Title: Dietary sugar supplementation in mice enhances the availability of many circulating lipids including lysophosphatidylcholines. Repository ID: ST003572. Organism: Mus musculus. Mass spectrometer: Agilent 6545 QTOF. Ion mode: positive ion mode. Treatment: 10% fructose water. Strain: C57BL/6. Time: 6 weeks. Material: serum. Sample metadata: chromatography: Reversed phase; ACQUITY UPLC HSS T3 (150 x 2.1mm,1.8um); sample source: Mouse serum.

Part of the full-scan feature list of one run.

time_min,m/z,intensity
23.46,898.8,1.4e5
23.46,968.9,2.5e4
23.46,982.9,7.1e3
23.48,922.8,2.6e5
23.49,992.9,3.8e4
23.49,927.7,1.1e4
23.49,1006.9,1.0e4
23.50,948.8,1.6e5
23.50,1018.9,1.8e4
23.51,1032.9,5.4e3
23.52,953.8,8.5e3
23.53,975.8,3.7e3
23.53,974.8,2.9e3
23.56,860.8,5.0e3
23.59,886.8,3.9e3
23.60,1277.4,2.6e3
23.61,924.8,1.2e5
23.62,903.7,8.6e3
23.62,952.8,3.3e3
23.63,898.8,1.2e5
23.63,968.9,2.2e4
23.63,929.8,1.2e4
23.64,924.8,1.9e5
23.64,994.9,2.8e4
23.64,951.8,1.0e4
23.64,1008.9,8.2e3
23.64,983.9,3.8e3
23.66,853.7,8.4e3
23.66,892.8,4.7e3
23.67,822.8,1.3e4
23.69,848.8,2.7e5
23.69,918.9,6.9e4
23.69,932.9,1.6e4
23.72,879.7,1.7e4
23.72,575.5,2.9e3
23.73,874.8,1.4e6
23.73,944.9,3.4e5
23.73,958.9,1.0e5
23.73,930.8,5.7e3
23.73,973.9,2.9e3
23.74,601.5,3.4e3
23.75,900.8,5.1e5
23.75,970.9,1.1e5
23.75,984.9,2.5e4
23.75,1351.4,2.5e3
23.78,712.6,3.0e3
23.79,905.8,9.7e3
23.85,862.8,9.5e3
23.90,888.8,1.1e4
23.90,958.9,6.5e3
23.90,367.3,2.5e3
23.91,952.8,5.2e3
23.91,931.8,4.6e3
23.93,693.6,2.9e4
23.93,996.9,1.5e4
23.93,1010.9,5.4e3
23.94,688.6,6.7e5
23.94,876.8,9.9e4
23.94,926.8,5.3e4
23.94,671.6,5.2e3
23.96,881.8,2.2e4
23.98,824.8,2.9e3
23.99,850.8,1.2e5
23.99,920.9,4.3e4
23.99,934.9,1.1e4
24.00,876.8,1.6e6
24.00,902.8,5.2e5
24.00,577.5,6.9e3
24.01,946.9,5.6e5
24.01,960.9,1.5e5
24.01,932.9,8.5e3
24.01,603.5,5.2e3
24.02,903.8,3.5e5
24.02,907.8,4.5e3
24.03,972.9,2.2e5
24.03,986.9,4.7e4
24.04,717.6,2.6e4
24.04,929.8,1.2e4
24.04,1499.4,3.3e3
24.05,369.4,6.4e5
24.05,161.1,1.0e4
24.05,243.2,3.6e3
24.06,714.6,1.8e6
24.06,928.8,1.4e4
24.06,697.6,8.7e3
24.06,175.1,5.7e3
24.06,998.9,5.6e3
24.06,257.2,3.4e3
24.06,908.8,2.8e3
24.06,741.6,2.6e3
24.10,719.6,3.3e4
24.11,383.4,4.2e3
24.11,864.8,2.7e3
24.13,702.6,1.1e4
24.14,864.8,3.3e3
24.15,890.8,1.2e4
24.15,669.6,2.5e3
24.15,664.6,6.4e4
24.15,383.4,8.5e3
24.15,916.8,3.2e3
24.16,695.6,1.8e4
24.17,728.6,1.5e4
24.17,287.3,2.8e3
24.18,369.4,1.6e6
24.21,691.6,1.9e6
24.21,673.6,5.8e4
24.21,161.1,2.9e4
24.21,243.2,1.1e4
24.21,1041.9,1.0e4
24.21,259.2,6.1e3
24.21,217.2,5.7e3
24.21,247.2,5.5e3
24.21,201.2,4.9e3
24.21,273.3,3.9e3
24.21,386.4,3.7e3
24.21,261.3,3.1e3
24.21,179.2,3.0e3
24.21,151.1,2.9e3
24.22,690.6,3.4e6
24.22,369.4,2.2e6
24.22,175.1,1.7e4
24.22,257.2,9.5e3
24.22,215.2,7.8e3
24.22,203.2,6.5e3
24.22,229.2,5.3e3
24.22,189.2,5.2e3
24.22,287.3,5.0e3
24.22,233.2,4.7e3
24.22,305.2,4.5e3
24.22,193.2,4.4e3
24.22,718.6,3.6e3
24.23,219.2,5.1e3
24.23,165.2,4.1e3
24.23,205.2,3.5e3
24.25,221.2,2.6e3
24.29,878.8,3.6e4
24.30,904.8,1.0e5
24.30,974.9,4.0e4
24.30,930.9,2.2e4
24.30,948.9,1.7e4
24.30,1000.9,7.9e3
24.30,962.9,4.0e3
24.30,1368.2,2.7e3
24.31,695.6,1.9e4
24.31,988.9,9.1e3
24.32,909.8,3.3e3
24.34,716.6,2.9e4
24.34,742.7,1.2e4
24.34,383.4,1.0e4
24.34,397.4,3.9e3
24.37,709.6,5.1e3
24.39,704.6,1.3e5
24.39,383.4,7.9e4
24.39,675.6,6.8e3
24.39,671.6,5.2e3
24.40,370.4,2.7e5
24.40,305.2,3.2e3
24.42,640.6,2.4e4
24.42,991.9,3.4e3
24.43,219.2,2.9e3
24.44,666.6,1.9e6
24.44,175.1,1.1e4
24.44,257.2,5.5e3
24.44,203.2,3.9e3
24.44,247.2,3.9e3
24.44,229.2,3.5e3
24.44,217.2,3.3e3
24.44,189.2,3.2e3
24.44,233.2,3.0e3
24.44,201.2,2.9e3
24.44,273.3,2.7e3
24.44,369.4,1.4e6
24.44,1017.9,3.3e4
24.44,161.1,1.9e4
24.44,243.2,7.2e3
24.44,215.2,4.7e3
24.44,386.4,4.2e3
24.44,259.2,4.0e3
24.44,287.3,3.6e3
24.44,193.2,2.8e3
24.45,649.6,6.2e3
24.49,1320.2,2.6e3
24.51,692.6,2.7e5
24.54,718.7,4.0e4
24.54,397.4,2.0e4
24.54,697.6,6.3e3
24.54,932.9,3.6e3
24.54,906.9,3.6e3
24.62,383.4,3.3e4
24.62,654.6,2.6e3
24.63,680.6,4.0e4
24.67,706.7,4.1e3
24.70,694.7,1.1e4
24.70,397.4,9.6e3
24.70,890.9,2.6e3
24.71,1324.2,4.4e3
24.76,1020.0,7.5e4
24.76,1319.2,6.2e3
24.76,175.1,5.9e3
24.76,257.2,3.4e3
